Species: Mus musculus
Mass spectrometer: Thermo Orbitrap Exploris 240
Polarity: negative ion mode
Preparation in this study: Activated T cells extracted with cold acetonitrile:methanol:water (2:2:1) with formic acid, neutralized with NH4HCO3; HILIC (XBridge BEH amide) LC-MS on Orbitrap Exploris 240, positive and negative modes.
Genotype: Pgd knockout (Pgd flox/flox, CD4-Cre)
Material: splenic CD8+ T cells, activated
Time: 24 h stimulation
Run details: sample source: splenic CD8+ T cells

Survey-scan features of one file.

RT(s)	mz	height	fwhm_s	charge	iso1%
395	293.176	4.9e4	31	1	21
399	106.923	6.6e5	13	-	-
399	192.067	6.1e5	5	-	-
400	132.868	6.7e5	17	-	-
400	72.944	9.5e4	6	-	-
405	277.007	1.8e5	17	-	-
405	279.004	1.3e5	17	-	-
407	265.075	4.3e5	15	1	6
408	241.031	2.6e5	15	1	7
408	329.170	4.1e4	5	-	-
409	293.645	7.0e4	5	-	-
410	333.092	6.3e5	4	2	27
410	320.102	5.6e5	4	2	34
410	178.051	5.4e5	6	-	-
410	667.191	1.3e5	4	1	38
410	171.103	5.1e4	8	-	-
410	321.100	4.4e4	3	-	-
411	448.306	3.8e5	4	-	-
411	556.318	3.6e5	4	1	26
411	641.212	2.2e5	5	1	31
411	480.309	2.0e5	4	-	-
411	228.043	1.7e5	4	-	-
411	484.283	1.6e5	3	-	-
411	267.091	1.6e5	7	-	-
411	457.236	1.5e5	4	1	26
411	554.347	1.3e5	3	-	-
411	487.151	1.1e5	5	2	52
411	160.044	9.1e4	8	-	-
411	74.025	8.0e4	4	-	-
411	305.097	7.4e4	10	-	-
411	483.252	6.9e4	4	-	-
411	459.251	6.8e4	4	-	-
411	437.267	6.7e4	4	-	-
411	481.236	6.5e4	4	-	-
411	341.072	5.6e4	4	-	-
411	230.040	5.6e4	4	-	-
411	272.124	5.3e4	5	-	-
411	242.176	5.1e4	4	-	-
411	255.114	4.1e4	5	-	-
411	231.078	3.8e4	5	-	-
